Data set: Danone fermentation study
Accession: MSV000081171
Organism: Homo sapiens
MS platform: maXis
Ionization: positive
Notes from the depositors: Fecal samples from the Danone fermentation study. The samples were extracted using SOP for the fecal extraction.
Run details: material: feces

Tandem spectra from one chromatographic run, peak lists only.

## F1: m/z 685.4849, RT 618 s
   Product m/z    Intensity %
-----------------------------
       117.090             94
       215.144             63
       244.166             75
       267.178             93
       305.876             71
       325.219             66
       389.254             68
       505.336             78
       621.417             69
       679.465            100

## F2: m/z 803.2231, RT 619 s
   Product m/z    Intensity %
-----------------------------
        87.044              6
       175.134              7
       438.290              5
       467.319              5
       496.334              6
       800.580              5
       800.891             10
       801.237             12
       801.574             22
       803.221            100

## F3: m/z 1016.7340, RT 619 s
   Product m/z    Intensity %
-----------------------------
       505.337             20
       563.381             16
       621.417             18
       679.459             27
       737.500             27
       795.543             26
       853.589             27
       911.621             16
      1015.206             21
      1016.733            100

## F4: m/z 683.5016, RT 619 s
   Product m/z    Intensity %
-----------------------------
       117.091             78
       389.252             64
       438.288             71
       447.293            100
       467.310             64
       505.336             66
       621.418             67
       663.454             93
       664.460             71
       679.462             84

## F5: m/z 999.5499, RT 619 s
   Product m/z    Intensity %
-----------------------------
       175.133              2
       337.105            100
       338.108             17
       339.109              3
       685.440             23
       686.444              7
       687.444              2

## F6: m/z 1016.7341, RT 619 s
   Product m/z    Intensity %
-----------------------------
        87.044              9
       679.461             21
       737.507             15
       795.548             11
       853.586             10
       911.641             11
      1013.759             10
      1014.250             11
      1015.206             23
      1016.735            100

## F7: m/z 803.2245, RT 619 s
   Product m/z    Intensity %
-----------------------------
        87.042              3
       429.281              3
       496.335              5
       679.459              3
       795.544              5
       800.560              6
       800.894              5
       801.230             13
       801.573             21
       803.223            100

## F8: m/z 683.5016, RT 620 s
   Product m/z    Intensity %
-----------------------------
       117.091             93
       305.876             83
       389.252             70
       438.291             86
       447.293             92
       467.309             77
       505.335             74
       621.419             74
       663.453             79
       679.461            100

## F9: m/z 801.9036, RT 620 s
   Product m/z    Intensity %
-----------------------------
        81.031             30
        87.043             29
        99.080             38
       389.248             29
       438.293             32
       505.328             33
       554.873             32
       737.505             30
       799.925             46
       801.904            100

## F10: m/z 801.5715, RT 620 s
   Product m/z    Intensity %
-----------------------------
        99.080             25
       117.092             24
       409.280             25
       409.775             24
       467.308             30
       737.497             18
       795.557             42
       799.573             28
       799.919             18
       801.575            100

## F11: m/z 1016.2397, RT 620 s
   Product m/z    Intensity %
-----------------------------
       117.089             15
       505.335             17
       563.379             13
       621.417             21
       679.463             19
       737.506             18
       795.549             20
       853.590             22
       911.626             19
      1016.234            100

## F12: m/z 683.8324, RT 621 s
   Product m/z    Intensity %
-----------------------------
       117.091             83
       267.177             82
       389.253             75
       438.290             72
       447.295             94
       505.334             72
       563.376             87
       621.417             71
       679.465            100
       680.465             65

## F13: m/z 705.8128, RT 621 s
   Product m/z    Intensity %
-----------------------------
       365.137            100
       366.139             23
       367.148              7
       686.812             61
       687.139             60
       687.476             29
       687.805              9
       688.149             10
       703.815              9
       705.813             62

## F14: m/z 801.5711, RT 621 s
   Product m/z    Intensity %
-----------------------------
        87.043             24
       117.090             20
       175.134             26
       233.176             18
       306.205             22
       737.503             18
       795.554             27
       799.583             37
       799.922             17
       801.572            100

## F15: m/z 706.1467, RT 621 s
   Product m/z    Intensity %
-----------------------------
       365.134            100
       366.138             14
       367.140              7
       686.806             41
       687.144             52
       687.474             30
       687.805             11
       687.834             12
       704.473             16
       706.151             54

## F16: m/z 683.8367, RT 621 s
   Product m/z    Intensity %
-----------------------------
       117.090             58
       305.872             63
       325.219             58
       389.253             81
       447.293             87
       496.331             55
       505.336             91
       563.376             61
       621.418             63
       679.464            100

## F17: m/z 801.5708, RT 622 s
   Product m/z    Intensity %
-----------------------------
        99.080             17
       117.090             28
       438.285             21
       447.292             18
       563.375             16
       737.503             18
       795.558             17
       799.531             18
       799.928             16
       801.571            100

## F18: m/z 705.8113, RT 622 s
   Product m/z    Intensity %
-----------------------------
        87.045              8
       117.090             11
       365.136            100
       366.137             27
       686.803             40
       687.136             41
       687.473             17
       687.814              9
       703.840              9
       705.811             92

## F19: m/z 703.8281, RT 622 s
   Product m/z    Intensity %
-----------------------------
        87.042             18
       101.095             17
       117.089             13
       186.128             13
       365.137            100
       366.139             20
       686.800             13
       699.972             15
       700.481             11
       702.141             12

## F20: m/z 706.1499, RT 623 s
   Product m/z    Intensity %
-----------------------------
       365.136             85
       366.141             16
       686.801             33
       687.142             30
       687.474             20
       687.807              7
       703.825              9
       704.155             11
       704.489             11
       706.148            100

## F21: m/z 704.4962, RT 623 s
   Product m/z    Intensity %
-----------------------------
        81.031             14
       117.089             10
       157.122             10
       175.136              9
       365.136            100
       366.139             18
       686.804             29
       687.131             23
       687.473              9
       701.531              9

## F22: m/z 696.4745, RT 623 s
   Product m/z    Intensity %
-----------------------------
        87.044             14
       101.097             12
       286.857             12
       291.226              9
       305.199             12
       387.237             11
       692.785             11
       693.574             23
       694.572             13
       696.464            100

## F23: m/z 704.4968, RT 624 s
   Product m/z    Intensity %
-----------------------------
        87.044             10
       117.090             11
       175.133             15
       200.125              9
       267.176             12
       305.197             15
       365.136            100
       366.138             17
       686.800             25
       687.141             15

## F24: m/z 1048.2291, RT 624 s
   Product m/z    Intensity %
-----------------------------
       447.295             12
      1018.713             26
      1019.220             21
      1019.707             12
      1044.220             22
      1045.241             21
      1045.744             13
      1046.237             10
      1046.716             95
      1048.220            100

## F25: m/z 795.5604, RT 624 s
   Product m/z    Intensity %
-----------------------------
       117.090             52
       409.271             45
       438.292             27
       447.288             28
       467.314             53
       505.343             30
       679.458             32
       737.502             44
       793.494            100
       795.564             55

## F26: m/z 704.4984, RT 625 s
   Product m/z    Intensity %
-----------------------------
        81.030             20
        87.044             18
       117.090             12
       157.124             12
       365.134            100
       366.142             12
       389.252              9
       563.382             11
       679.440             11
       686.801             11

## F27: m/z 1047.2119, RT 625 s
   Product m/z    Intensity %
-----------------------------
       117.090              5
       341.201              4
      1018.709              4
      1019.716              6
      1020.221              4
      1024.742              5
      1044.241             15
      1044.740              7
      1045.264             15
      1047.217            100

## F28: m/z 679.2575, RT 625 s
   Product m/z    Intensity %
-----------------------------
        81.031              8
        99.082             10
       117.091             12
       337.104             49
       338.107              8
       365.136            100
       366.140             20
       438.293              9
       663.465             10
       677.412             20

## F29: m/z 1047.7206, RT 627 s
   Product m/z    Intensity %
-----------------------------
        87.044             12
       563.384              4
       795.535              4
      1023.703              5
      1025.205              5
      1044.234             13
      1044.733             15
      1045.235             24
      1045.753             18
      1047.721            100

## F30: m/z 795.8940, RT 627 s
   Product m/z    Intensity %
-----------------------------
       115.074             32
       117.089             52
       157.123             31
       186.124             32
       409.267             40
       438.288             35
       554.368             39
       559.516             47
       621.415             35
       793.492            100

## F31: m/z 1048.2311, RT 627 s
   Product m/z    Intensity %
-----------------------------
        87.042              5
      1024.698              3
      1044.236             13
      1044.732             19
      1045.247             17
      1045.754             18
      1046.037              3
      1046.250             10
      1046.710             79
      1048.229            100

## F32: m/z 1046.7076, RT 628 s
   Product m/z    Intensity %
-----------------------------
        87.044             13
       117.090              5
       389.263              4
       505.327              6
       853.590              5
       854.605              5
      1024.196             11
      1044.229             23
      1044.733             34
      1046.709            100

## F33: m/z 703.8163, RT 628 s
   Product m/z    Intensity %
-----------------------------
        81.029             24
        87.043             30
       117.088             31
       267.180             20
       305.871             21
       365.137            100
       438.291             20
       505.333             21
       699.969             25
       703.818             21

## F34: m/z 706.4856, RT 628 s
   Product m/z    Intensity %
-----------------------------
        87.043              3
        99.079              5
       117.090              5
       365.136             15
       467.309              4
       703.821              6
       704.149              6
       704.493             10
       704.836              9
       706.485            100

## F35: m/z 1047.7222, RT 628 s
   Product m/z    Intensity %
-----------------------------
        87.044              5
       117.093              4
       737.506              3
      1023.706              3
      1024.199              4
      1044.225              9
      1044.736             10
      1045.245             11
      1045.756             12
      1047.724            100

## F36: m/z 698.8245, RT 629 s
   Product m/z    Intensity %
-----------------------------
       101.095             33
       117.092             45
       157.120             31
       215.146             37
       389.247             40
       496.337             31
       559.513             67
       696.130            100
       696.470             96
       696.806             83

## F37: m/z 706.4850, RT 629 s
   Product m/z    Intensity %
-----------------------------
        87.043              3
       117.090              5
       175.136              3
       365.136             12
       496.331              4
       505.336              3
       704.156              5
       704.496             10
       704.833              9
       706.487            100

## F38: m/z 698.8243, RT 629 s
   Product m/z    Intensity %
-----------------------------
       117.089             47
       273.189             32
       305.876             32
       409.266             39
       496.327             34
       559.517             34
       696.142             44
       696.472            100
       696.805             47
       697.141             33

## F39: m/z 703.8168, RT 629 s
   Product m/z    Intensity %
-----------------------------
        87.044             48
       117.091             68
       233.175             48
       267.177             46
       365.136            100
       438.289             46
       447.291             45
       467.311             48
       679.461             49
       703.824             45

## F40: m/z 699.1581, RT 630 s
   Product m/z    Intensity %
-----------------------------
        87.044             61
       117.092             62
       286.862             58
       438.289             63
       467.314             51
       621.418             50
       679.469             51
       696.472            100
       696.803             50
       697.142             55

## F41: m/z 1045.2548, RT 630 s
   Product m/z    Intensity %
-----------------------------
        87.043             46
       117.089             34
       679.463             28
       737.509             30
       795.552             40
       853.593             35
       911.619             25
      1023.697             43
      1024.210             37
      1045.247            100

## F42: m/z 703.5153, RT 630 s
   Product m/z    Intensity %
-----------------------------
        87.044             74
        99.080             60
       117.090             77
       186.128             61
       267.181             50
       365.136            100
       447.293             68
       467.311             79
       505.335             60
       679.460             58

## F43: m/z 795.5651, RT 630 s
   Product m/z    Intensity %
-----------------------------
       117.089             30
       175.133             30
       186.126             26
       447.296             27
       467.305             27
       525.357             34
       621.416             31
       737.506             31
       793.500            100
       795.558             31

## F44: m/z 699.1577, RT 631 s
   Product m/z    Intensity %
-----------------------------
        87.043             85
        99.078             56
       117.090            100
       247.829             57
       447.290             58
       505.337             54
       554.368             52
       563.371             55
       696.144             55
       696.468             52

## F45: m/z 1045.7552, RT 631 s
   Product m/z    Intensity %
-----------------------------
        87.043             42
       621.416             39
       679.458             40
       737.497             50
       796.541             26
       853.583             24
      1023.697             22
      1024.198             28
      1044.229             79
      1045.750            100

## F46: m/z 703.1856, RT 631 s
   Product m/z    Intensity %
-----------------------------
        99.080             78
       117.090             64
       267.177             59
       305.872             60
       365.138            100
       389.251             53
       447.292             65
       467.311             60
       563.378             53
       679.462             73

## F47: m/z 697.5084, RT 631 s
   Product m/z    Intensity %
-----------------------------
        87.044             64
       117.091             77
       175.133             62
       247.830             66
       325.222            100
       380.246             66
       409.263             95
       447.295             81
       559.521             69
       679.459             65

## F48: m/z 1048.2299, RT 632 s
   Product m/z    Intensity %
-----------------------------
        87.043              2
       737.500              2
       853.579              2
      1044.216              4
      1044.728              5
      1045.243             13
      1045.750             15
      1046.256              9
      1046.707             24
      1048.231            100

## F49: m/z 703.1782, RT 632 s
   Product m/z    Intensity %
-----------------------------
       117.091             70
       175.131             67
       305.873             91
       365.135             95
       447.292            100
       467.310             63
       496.331             85
       505.335             80
       621.411             57
       679.460             87

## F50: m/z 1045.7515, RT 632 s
   Product m/z    Intensity %
-----------------------------
        87.042             30
       505.334             14
       563.370             12
       621.416             13
       679.463             16
       795.544             25
       853.581             16
       911.625             17
      1044.238             24
      1045.745            100

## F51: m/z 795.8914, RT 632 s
   Product m/z    Intensity %
-----------------------------
        99.078             39
       117.090             32
       157.124             34
       175.131             45
       467.305             39
       496.330             58
       554.372             42
       563.374             37
       621.419             32
       793.489            100

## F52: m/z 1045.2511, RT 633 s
   Product m/z    Intensity %
-----------------------------
        87.043             30
        99.079             33
       505.331             23
       679.460             27
       737.505             32
       795.547             51
       853.584             33
       911.620             23
      1027.694             22
      1045.253            100

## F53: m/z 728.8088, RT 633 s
   Product m/z    Intensity %
-----------------------------
       685.434            100
       686.439             61
       706.148             46
       706.482             90
       706.818             45
       707.160             22
       725.162             20
       725.488             25
       725.594             20
       725.834             18

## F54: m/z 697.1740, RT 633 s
   Product m/z    Intensity %
-----------------------------
       117.091            100
       247.827             74
       267.180             50
       389.252             50
       409.267             49
       438.283             44
       447.292             53
       467.311             57
       467.804             38
       505.331             41

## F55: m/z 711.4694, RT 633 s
   Product m/z    Intensity %
-----------------------------
       365.140             48
       366.142             30
       707.154             20
       707.493             53
       707.828            100
       708.158             39
       708.488             19
       709.508             20
       709.822             14
       711.475             45

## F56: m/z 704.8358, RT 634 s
   Product m/z    Intensity %
-----------------------------
       117.090             43
       247.832             26
       267.178             26
       365.136             52
       389.251             32
       447.294             25
       505.337             30
       621.422             25
       679.461             28
       704.834            100

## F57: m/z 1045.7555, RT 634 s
   Product m/z    Intensity %
-----------------------------
        99.080             20
       117.091             21
       505.336             25
       563.379             19
       621.418             27
       679.458             30
       737.502             29
       738.506             16
       795.541             22
      1045.758            100

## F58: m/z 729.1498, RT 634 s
   Product m/z    Intensity %
-----------------------------
       685.437            100
       686.443             57
       687.439             23
       706.152             94
       706.489             73
       706.825             70
       707.160             26
       707.490             18
       725.595             18
       727.474             38

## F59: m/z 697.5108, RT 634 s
   Product m/z    Intensity %
-----------------------------
        99.081             59
       117.092             72
       186.125             57
       247.833            100
       267.176             60
       305.871             74
       389.255             80
       409.269             62
       438.289             77
       505.333             60

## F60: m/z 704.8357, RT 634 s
   Product m/z    Intensity %
-----------------------------
       117.091             35
       305.874             31
       365.137             52
       438.288             31
       447.294             31
       505.334             31
       563.378             27
       621.417             34
       679.462             38
       704.838            100

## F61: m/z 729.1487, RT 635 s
   Product m/z    Intensity %
-----------------------------
       685.438             98
       686.441             63
       706.154             96
       706.487            100
       706.822             68
       707.156             32
       707.494             25
       725.499             29
       725.592             23
       727.478             37

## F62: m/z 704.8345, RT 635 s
   Product m/z    Intensity %
-----------------------------
        99.080             29
       117.090             41
       186.123             31
       247.830             31
       267.178             28
       365.139             50
       438.289             32
       447.295             27
       679.459             38
       704.836            100

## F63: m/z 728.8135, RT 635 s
   Product m/z    Intensity %
-----------------------------
       685.439            100
       686.439             52
       687.440             23
       706.152             86
       706.483             91
       706.824             64
       707.156             23
       725.490             37
       725.592             36
       725.833             23

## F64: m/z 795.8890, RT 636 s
   Product m/z    Intensity %
-----------------------------
        99.080             29
       157.106             30
       157.120             27
       313.200             28
       371.236             26
       467.311             27
       525.353             55
       583.392             39
       621.413             31
       793.497            100

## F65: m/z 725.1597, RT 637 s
   Product m/z    Intensity %
-----------------------------
       117.090             11
       157.120             11
       685.437            100
       686.439             40
       706.149             78
       706.487             53
       706.822             42
       707.155             21
       723.494             14
       725.155             44

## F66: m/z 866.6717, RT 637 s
   Product m/z    Intensity %
-----------------------------
        87.039              4
       117.089              4
       706.163              8
       706.483              5
       862.274              4
       863.573              8
       863.670              6
       864.577              7
       864.624              8
       866.674            100

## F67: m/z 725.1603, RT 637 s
   Product m/z    Intensity %
-----------------------------
       685.440            100
       686.442             50
       706.153             78
       706.491             77
       706.821             54
       707.157             31
       721.489             17
       723.162             15
       723.500             13
       725.156             82

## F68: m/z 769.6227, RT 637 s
   Product m/z    Intensity %
-----------------------------
       149.061              5
       283.262              6
       366.137              7
       706.168              6
       706.488              8
       715.827              5
       765.551              5
       766.520              6
       767.542              5
       769.617            100

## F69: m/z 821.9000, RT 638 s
   Product m/z    Intensity %
-----------------------------
       313.199             16
       706.161             12
       706.491             15
       706.824             12
       802.876             22
       803.228             43
       803.566             12
       803.903             20
       820.235             38
       821.889            100

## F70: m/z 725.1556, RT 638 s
   Product m/z    Intensity %
-----------------------------
       685.439             72
       686.442             34
       706.150             54
       706.486             50
       706.818             40
       707.162             12
       722.512             15
       723.175             12
       723.495             22
       725.154            100

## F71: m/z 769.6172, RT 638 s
   Product m/z    Intensity %
-----------------------------
       365.137              5
       706.145             10
       749.495              4
       754.842              4
       765.577              4
       766.555              5
       766.869              4
       767.271              4
       767.636              5
       769.616            100

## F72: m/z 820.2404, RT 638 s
   Product m/z    Intensity %
-----------------------------
        87.044             74
       175.138             35
       706.484             73
       802.879             62
       803.224             93
       803.570             40
       816.067             72
       816.555             77
       818.573             46
       820.235            100

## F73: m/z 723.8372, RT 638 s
   Product m/z    Intensity %
-----------------------------
        87.045             11
       337.102             10
       685.439            100
       686.439             46
       687.445             14
       706.148             41
       706.491             42
       706.823             25
       721.456             11
       721.509             21

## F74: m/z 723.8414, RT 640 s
   Product m/z    Intensity %
-----------------------------
        87.043             32
       117.089             17
       200.120             19
       685.436            100
       686.439             30
       706.155             54
       706.489             39
       706.827             31
       721.508             23
       723.840             25

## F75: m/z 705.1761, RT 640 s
   Product m/z    Intensity %
-----------------------------
       325.219             50
       365.137             98
       389.250             62
       409.269             53
       447.292             66
       467.307             62
       505.335             65
       563.374             66
       679.463            100
       705.169             85

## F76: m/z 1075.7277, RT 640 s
   Product m/z    Intensity %
-----------------------------
        87.044              8
       445.275              7
       706.473              8
      1047.716             14
      1048.234             20
      1052.722              6
      1053.214              7
      1073.253             47
      1073.758             13
      1075.728            100

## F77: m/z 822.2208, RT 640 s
   Product m/z    Intensity %
-----------------------------
       706.488             16
       802.879             26
       803.227             35
       803.556             38
       803.891             23
       818.575             18
       819.901             53
       820.237             34
       820.567             45
       822.226            100

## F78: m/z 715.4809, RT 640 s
   Product m/z    Intensity %
-----------------------------
       243.159             71
       283.260             51
       331.211             47
       354.245             50
       401.273             44
       403.255             53
       429.283             46
       711.817             98
       712.147            100
       712.818             67

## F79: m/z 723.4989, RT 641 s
   Product m/z    Intensity %
-----------------------------
        87.043             38
       117.090             12
       175.133             15
       685.436            100
       686.437             39
       706.146             19
       706.486             11
       706.806             12
       721.501             31
       723.501             58

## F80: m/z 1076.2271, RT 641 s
   Product m/z    Intensity %
-----------------------------
        87.045             14
      1047.733             20
      1048.221             12
      1053.223              7
      1053.732              9
      1073.263             17
      1073.747             21
      1074.258             12
      1074.716              6
      1076.230            100

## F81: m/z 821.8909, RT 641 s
   Product m/z    Intensity %
-----------------------------
        87.044             11
       175.137              8
       802.887             12
       803.220             25
       803.564              9
       803.883             12
       819.601             13
       819.910             12
       820.241             25
       821.886            100

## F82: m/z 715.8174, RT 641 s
   Product m/z    Intensity %
-----------------------------
        87.042             16
       117.089             11
       175.129             11
       186.127             20
       334.876             12
       337.103             16
       647.573             12
       712.458             14
       713.491             12
       715.816            100

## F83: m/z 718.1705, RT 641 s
   Product m/z    Intensity %
-----------------------------
        87.043             17
        99.080             16
       117.088              9
       283.265             12
       337.105             14
       524.872              9
       715.484            100
       715.824            100
       716.155             77
       716.488             30

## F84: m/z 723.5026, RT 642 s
   Product m/z    Intensity %
-----------------------------
        87.044             42
       117.089             21
       175.133             21
       313.199             20
       685.437            100
       686.435             47
       706.144             25
       706.487             25
       721.517             31
       723.503             94

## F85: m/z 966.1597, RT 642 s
   Product m/z    Intensity %
-----------------------------
       157.121             17
       930.616             14
       931.120             17
       942.677             16
       943.178             32
       961.658             26
       962.664             16
       963.190             38
       963.694             33
       966.165            100

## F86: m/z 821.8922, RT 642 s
   Product m/z    Intensity %
-----------------------------
        87.045              9
       802.888             20
       803.220             20
       803.556             19
       806.229             13
       819.556              9
       819.610              9
       819.905             21
       820.237             38
       821.890            100

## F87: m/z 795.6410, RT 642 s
   Product m/z    Intensity %
-----------------------------
        99.079             20
       117.089             33
       175.133             26
       247.830             21
       409.273             30
       438.297             21
       612.418             26
       621.418             25
       793.498            100
       795.632             98

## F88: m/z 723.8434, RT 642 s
   Product m/z    Intensity %
-----------------------------
        81.031             19
        87.043             49
       117.093             16
       267.176             24
       685.437            100
       686.441             44
       706.151             47
       721.507             39
       721.853             20
       723.839             51

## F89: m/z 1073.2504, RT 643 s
   Product m/z    Intensity %
-----------------------------
        87.043             54
       447.309             28
       563.391             23
       854.595             23
      1053.215             33
      1053.787             30
      1054.238             55
      1069.734             28
      1071.279             42
      1073.260            100

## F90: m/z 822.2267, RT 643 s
   Product m/z    Intensity %
-----------------------------
        87.045             11
       447.290             10
       802.889             30
       803.232             39
       803.569             19
       818.603             11
       819.913             32
       820.243             57
       820.577             30
       822.225            100

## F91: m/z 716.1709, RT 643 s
   Product m/z    Intensity %
-----------------------------
        87.043             54
       117.085             46
       175.136             55
       229.142             60
       311.216             35
       445.275             40
       622.420             41
       712.824             53
       713.830            100
       714.171             56

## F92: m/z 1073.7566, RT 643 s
   Product m/z    Intensity %
-----------------------------
        87.042             99
       203.125            100
       337.104             51
      1047.738             52
      1052.754             71
      1053.242             73
      1053.722             46
      1070.773             72
      1071.249             57
      1071.779             46

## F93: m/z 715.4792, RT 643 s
   Product m/z    Intensity %
-----------------------------
        87.043             29
       186.123             19
       337.106             19
       563.377             13
       711.815             20
       712.148             17
       712.461             13
       713.475             13
       713.839             14
       715.479            100

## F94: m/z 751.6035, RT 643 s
   Product m/z    Intensity %
-----------------------------
       706.825             23
       725.159             32
       725.492             24
       725.838             42
       726.180             20
       748.165             20
       749.463             18
       749.512             47
       749.840             34
       751.604            100

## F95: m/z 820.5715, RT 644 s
   Product m/z    Intensity %
-----------------------------
        87.045             74
       175.140             51
       554.384             45
       685.437             41
       802.892             71
       803.222             79
       803.562             56
       816.550             52
       818.584             52
       820.577            100

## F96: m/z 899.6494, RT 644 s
   Product m/z    Intensity %
-----------------------------
        99.078             60
       117.090             58
       157.124             57
       447.295             52
       467.309             61
       525.356             62
       559.515             70
       896.641             52
       897.678             78
       897.971            100

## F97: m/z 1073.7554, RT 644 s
   Product m/z    Intensity %
-----------------------------
        87.043             13
       117.093             12
       355.238             10
       802.894             10
      1052.702             11
      1053.710             17
      1068.731             10
      1070.768             13
      1071.277             19
      1073.753            100

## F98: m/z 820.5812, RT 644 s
   Product m/z    Intensity %
-----------------------------
        87.044             72
        99.083             46
       117.089             97
       764.529             76
       795.534             50
       803.216            100
       803.562             66
       803.893             84
       816.565             62
       818.457             48

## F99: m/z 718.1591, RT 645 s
   Product m/z    Intensity %
-----------------------------
        87.044             25
       233.176             13
       283.264             17
       331.225             23
       380.244             13
       447.293             21
       715.482             33
       715.819            100
       716.146             40
       716.467             13

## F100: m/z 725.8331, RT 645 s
   Product m/z    Intensity %
-----------------------------
       117.091              6
       685.440             24
       686.440              9
       706.151              7
       706.483              5
       723.158             10
       723.499             13
       723.840             14
       724.180             10
       725.832            100

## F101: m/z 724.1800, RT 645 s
   Product m/z    Intensity %
-----------------------------
        87.043             18
       117.091             16
       215.147             20
       233.172             18
       305.873             18
       389.254             17
       685.434            100
       686.442             27
       721.510             17
       724.185             38

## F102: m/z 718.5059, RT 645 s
   Product m/z    Intensity %
-----------------------------
        87.042             25
       117.092             38
       287.190             32
       447.302             28
       495.323             28
       679.456             24
       715.488            100
       715.816             64
       716.155             39
       716.487             35

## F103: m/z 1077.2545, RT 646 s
   Product m/z    Intensity %
-----------------------------
        81.031              4
        87.044             10
       795.546              6
      1073.255             11
      1073.769             13
      1074.258             22
      1074.771             16
      1075.288              6
      1075.732             72
      1077.257            100

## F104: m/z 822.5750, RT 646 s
   Product m/z    Intensity %
-----------------------------
       685.439              9
       802.900             18
       803.218             24
       803.569             15
       819.917             34
       820.238             39
       820.576             42
       820.909             13
       821.049             16
       822.565            100

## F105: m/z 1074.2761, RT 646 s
   Product m/z    Intensity %
-----------------------------
        87.042            100
       203.127             38
       313.200             37
       738.510             30
       795.548             41
      1024.193             32
      1053.230             65
      1067.367             31
      1071.269             36
      1072.268             39

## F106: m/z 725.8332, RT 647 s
   Product m/z    Intensity %
-----------------------------
       117.089              4
       175.134              3
       679.464              3
       685.434             13
       686.440              5
       723.169              7
       723.499              9
       723.847              9
       724.182              9
       725.833            100

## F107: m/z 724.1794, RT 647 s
   Product m/z    Intensity %
-----------------------------
        87.043             42
       117.091             34
       175.133             42
       267.179             31
       447.295             33
       496.328             27
       679.467             28
       685.431            100
       686.445             44
       724.179             99

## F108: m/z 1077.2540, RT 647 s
   Product m/z    Intensity %
-----------------------------
        87.043              6
       679.463              4
      1047.745              5
      1053.744              5
      1073.718              8
      1074.266             17
      1074.767             12
      1075.281             12
      1075.726             55
      1077.254            100

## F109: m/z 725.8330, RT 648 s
   Product m/z    Intensity %
-----------------------------
        99.077              3
       117.089              4
       305.870              3
       679.456              3
       685.434             10
       686.437              5
       723.496              5
       723.841              7
       724.178              9
       725.831            100

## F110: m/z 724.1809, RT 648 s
   Product m/z    Intensity %
-----------------------------
        87.042             42
        99.078             37
       117.090             44
       505.331             39
       621.416             39
       679.458             46
       685.437            100
       686.435             53
       721.511             36
       724.176             99

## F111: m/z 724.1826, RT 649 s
   Product m/z    Intensity %
-----------------------------
        87.043             32
        99.081             27
       117.090             39
       175.135             24
       305.873             22
       505.334             25
       621.422             22
       679.463             31
       685.439             75
       724.182            100

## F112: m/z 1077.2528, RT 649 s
   Product m/z    Intensity %
-----------------------------
        87.044              3
       679.460              4
       911.631              2
      1073.261              3
      1073.760              5
      1074.274             13
      1074.787              9
      1075.279              6
      1075.730             27
      1077.256            100

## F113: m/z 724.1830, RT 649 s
   Product m/z    Intensity %
-----------------------------
       117.091             43
       175.132             23
       186.123             21
       233.175             21
       409.266             19
       438.284             24
       563.379             23
       685.440             43
       686.441             20
       724.183            100

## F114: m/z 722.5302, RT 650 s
   Product m/z    Intensity %
-----------------------------
       117.089             97
       286.862             71
       363.917             71
       438.789             74
       447.293             90
       505.335             76
       563.376             77
       621.418             76
       679.462             93
       685.437            100

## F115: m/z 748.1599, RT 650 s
   Product m/z    Intensity %
-----------------------------
       309.276             21
       676.589             23
       677.587             15
       725.498             76
       725.836            100
       726.169             61
       726.508             26
       726.842             16
       744.515             15
       745.176             18

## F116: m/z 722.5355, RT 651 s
   Product m/z    Intensity %
-----------------------------
       117.090             91
       175.135             48
       267.179             54
       389.256             73
       409.267             57
       447.291             71
       505.336             60
       621.419             53
       679.460            100
       685.437             71

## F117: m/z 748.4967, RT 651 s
   Product m/z    Intensity %
-----------------------------
       676.592             11
       725.501             50
       725.838            100
       726.169             48
       726.512             30
       726.833             15
       744.513             13
       744.839             18
       745.181             20
       745.501             15

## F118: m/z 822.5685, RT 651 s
   Product m/z    Intensity %
-----------------------------
        87.042              9
       175.133              7
       200.125              6
       803.234              9
       806.214              5
       818.581              5
       820.230             17
       820.573             23
       820.918             18
       822.569            100
